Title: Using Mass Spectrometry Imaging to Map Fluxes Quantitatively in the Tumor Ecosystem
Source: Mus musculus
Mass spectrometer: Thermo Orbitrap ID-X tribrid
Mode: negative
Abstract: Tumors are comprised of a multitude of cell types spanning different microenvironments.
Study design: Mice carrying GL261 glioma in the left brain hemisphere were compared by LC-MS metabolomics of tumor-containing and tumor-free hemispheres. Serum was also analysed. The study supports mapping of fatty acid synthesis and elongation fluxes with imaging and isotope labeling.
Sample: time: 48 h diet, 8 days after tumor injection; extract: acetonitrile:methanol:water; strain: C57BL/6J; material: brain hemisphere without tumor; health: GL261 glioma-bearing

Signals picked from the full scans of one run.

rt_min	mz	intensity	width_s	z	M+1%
8.14	500.114	3.8e3	10	-	-
8.14	492.086	3.8e3	10	1	36
8.14	497.103	3.6e3	10	-	-
8.14	499.110	3.1e3	8	-	-
8.14	288.950	3.1e3	12	-	-
8.14	401.061	3.1e3	10	-	-
8.14	334.095	3.0e3	8	-	-
8.14	154.048	3.0e3	10	-	-
8.14	153.045	2.6e3	8	-	-
8.14	402.011	2.6e3	10	-	-
8.14	93.009	2.6e3	29	-	-
8.14	171.910	2.6e3	10	-	-
8.14	333.092	2.5e3	8	-	-
8.14	210.972	2.5e3	10	-	-
8.14	226.942	2.4e3	12	-	-
8.14	332.089	2.2e3	8	-	-
8.14	501.117	2.2e3	10	-	-
8.14	496.099	2.2e3	10	-	-
8.14	335.099	2.2e3	10	-	-
8.14	219.051	2.1e3	10	-	-
8.14	502.120	2.0e3	10	-	-
8.14	142.051	1.9e3	15	-	-
8.14	206.968	1.9e3	8	-	-
8.14	221.030	1.8e3	10	-	-
8.17	179.029	2.4e4	8	-	-
8.17	177.022	2.4e4	8	-	-
8.17	178.026	2.0e4	8	-	-
8.17	295.067	2.0e4	8	1	9
8.17	277.991	8.2e3	8	-	-
8.17	186.992	6.1e3	6	-	-
8.17	185.989	5.0e3	13	-	-
8.17	274.981	4.0e3	8	-	-
8.17	621.177	3.9e3	10	1	54
8.17	133.033	3.8e3	10	-	-
8.17	134.036	3.3e3	13	-	-
8.17	91.040	3.0e3	19	-	-
8.17	96.009	2.9e3	19	-	-
8.17	616.158	2.8e3	8	-	-
8.17	118.942	2.7e3	15	-	-
8.17	277.057	2.6e3	10	-	-
8.17	174.012	2.5e3	12	-	-
8.17	186.965	2.4e3	12	-	-
8.17	249.062	2.4e3	17	-	-
8.17	132.029	2.2e3	10	-	-
8.17	147.030	2.1e3	12	-	-
8.17	101.061	2.0e3	59	-	-
8.17	133.052	1.9e3	15	-	-
8.17	140.966	1.8e3	10	-	-
8.20	620.174	4.3e3	8	-	-
8.20	619.174	3.5e3	10	-	-
8.20	618.167	3.4e3	8	-	-
8.20	617.167	3.1e3	8	-	-
8.20	256.906	2.6e3	15	-	-
8.20	209.049	2.4e3	10	-	-
8.20	479.047	2.1e3	8	-	-
8.20	330.911	1.8e3	12	-	-
8.24	401.052	9.0e3	8	-	-
8.24	94.990	8.2e3	8	-	-
8.24	98.956	6.7e3	8	-	-
8.24	406.068	5.7e3	8	-	-
8.24	411.086	5.1e3	8	-	-
8.24	409.079	4.8e3	8	-	-
8.24	363.960	4.5e3	10	-	-
8.24	410.080	4.0e3	10	-	-
8.24	289.068	3.5e3	8	-	-
8.24	408.075	3.2e3	8	-	-
8.24	412.086	2.5e3	10	-	-
8.24	405.063	2.5e3	8	-	-
8.24	404.062	2.3e3	10	-	-
8.24	270.926	2.0e3	12	-	-
8.27	285.964	1.8e4	8	-	-
8.27	282.953	8.0e3	8	-	-
8.27	194.937	4.6e3	11	-	-
8.27	261.073	2.3e3	8	-	-
8.27	360.950	2.1e3	10	1	32
8.30	98.956	2.3e4	8	-	-
8.30	79.957	2.2e4	17	-	-
8.30	196.923	1.0e4	9	-	-
8.30	265.020	3.7e3	11	-	-
8.30	98.964	3.7e3	11	-	-
8.30	97.960	3.5e3	9	-	-
8.30	448.887	3.1e3	11	-	-
8.33	94.990	2.8e4	8	-	-
8.33	350.913	1.8e4	9	-	-
8.33	194.926	1.5e4	10	-	-
8.33	191.019	1.1e4	11	-	-
8.33	350.906	3.6e3	15	-	-
8.33	169.985	3.5e3	6	-	-
8.33	90.971	3.5e3	11	-	-
8.36	264.943	9.7e3	9	-	-
8.36	350.910	9.2e3	17	-	-
8.36	448.890	5.3e3	8	-	-
8.36	80.963	4.2e3	24	-	-
8.36	98.025	3.3e3	13	-	-
8.36	187.025	2.2e3	9	-	-
8.36	353.004	1.8e3	9	-	-
8.39	196.939	2.7e4	17	-	-
8.39	267.953	1.8e4	8	-	-
8.39	169.985	1.6e4	8	-	-
8.39	345.949	1.3e4	9	-	-
8.39	166.975	8.3e3	9	-	-
8.39	86.974	6.9e3	15	-	-
8.39	176.926	5.5e3	9	-	-
8.39	726.787	5.4e3	15	-	-
8.39	548.862	5.3e3	15	-	-
8.39	702.842	3.9e3	15	-	-
8.39	102.056	2.8e3	8	-	-
8.39	537.872	2.3e3	24	-	-
8.39	279.036	1.9e3	8	-	-
8.39	526.865	1.8e3	26	-	-
8.43	174.952	1.3e4	11	-	-
8.43	342.940	7.0e3	9	-	-
8.43	203.020	3.6e3	11	-	-
8.43	85.030	3.0e3	9	-	-
8.43	374.867	2.9e3	11	-	-
8.43	254.923	2.7e3	8	-	-
8.43	538.861	2.5e3	30	-	-
8.43	168.982	2.2e3	9	-	-
8.43	725.811	2.0e3	21	-	-
8.43	731.879	1.8e3	11	-	-
8.46	156.940	3.0e3	15	-	-
8.46	528.886	1.9e3	9	-	-
8.49	193.025	2.9e4	11	-	-
8.49	192.023	8.4e3	9	-	-
8.49	173.494	5.7e3	17	-	-
8.49	115.022	4.6e3	6	-	-
8.49	281.038	3.6e3	8	-	-
8.49	457.004	2.3e3	8	-	-
8.52	207.014	1.4e4	8	-	-
8.52	114.019	9.7e3	11	-	-
8.52	106.965	4.4e3	24	-	-
8.52	75.009	4.1e3	15	-	-
8.52	205.035	3.9e3	9	-	-
8.52	91.021	3.9e3	30	-	-
8.55	80.965	3.0e3	13	-	-
8.55	116.072	2.0e3	24	-	-
8.58	94.990	3.1e4	21	-	-
8.58	115.022	3.0e4	9	-	-
8.58	548.868	2.7e4	9	-	-
8.58	116.025	2.6e4	9	-	-
8.58	93.001	2.6e4	11	-	-
8.58	447.035	2.5e4	7	1	25
8.58	283.265	1.9e4	9	-	-
8.58	126.905	1.8e4	311	-	-
8.58	173.495	1.8e4	9	-	-
8.58	114.019	1.7e4	7	-	-
8.58	138.936	1.3e4	26	-	-
8.58	372.890	1.3e4	9	-	-
8.58	726.797	1.3e4	30	-	-
8.58	617.982	1.1e4	7	-	-
8.58	104.043	1.1e4	19	1	15
8.58	702.850	1.0e4	9	-	-
8.58	113.015	9.3e3	11	-	-
8.58	293.176	9.3e3	9	-	-
8.58	550.829	9.1e3	21	-	-
8.58	92.022	8.2e3	11	-	-
8.58	760.902	8.2e3	7	-	-
8.58	610.091	8.1e3	7	-	-
8.58	372.000	8.0e3	7	-	-
8.58	256.237	6.7e3	9	-	-
8.58	724.826	6.7e3	11	-	-
8.58	572.812	6.5e3	9	-	-
8.58	373.004	6.2e3	7	-	-
8.58	446.031	6.2e3	6	-	-
8.58	414.859	6.2e3	9	-	-
8.58	374.879	5.8e3	11	-	-
8.58	548.853	5.8e3	9	-	-
8.58	90.019	5.6e3	9	-	-
8.58	549.851	5.5e3	9	1	36
8.58	74.991	5.2e3	11	-	-
8.58	281.249	5.2e3	9	-	-
8.58	394.884	5.0e3	9	-	-
8.58	570.849	5.0e3	15	-	-
8.58	237.125	5.0e3	11	-	-
8.58	178.051	4.9e3	13	-	-
8.58	74.025	4.5e3	17	-	-
8.58	148.040	4.5e3	13	-	-
8.58	121.041	4.4e3	17	-	-
8.58	162.982	4.4e3	7	-	-
8.58	256.947	4.4e3	9	-	-
8.58	88.040	4.3e3	11	-	-
8.58	626.842	4.3e3	28	-	-
8.58	330.911	4.2e3	11	-	-
8.58	242.932	4.1e3	7	-	-
8.58	445.028	4.1e3	7	-	-
8.58	125.900	4.1e3	7	-	-
8.58	615.107	4.0e3	9	-	-
8.58	358.906	3.9e3	11	-	-
8.58	112.012	3.8e3	9	-	-
8.58	369.994	3.7e3	9	-	-
8.58	234.920	3.7e3	21	-	-
8.58	121.029	3.6e3	45	-	-
8.58	584.938	3.6e3	13	-	-
8.58	177.022	3.4e3	7	-	-
8.58	102.056	3.4e3	36	-	-
8.58	220.505	3.3e3	9	-	-
8.58	482.962	2.9e3	7	-	-
8.58	178.026	2.9e3	11	-	-
8.58	714.820	2.9e3	13	-	-
8.58	179.056	2.8e3	22	-	-
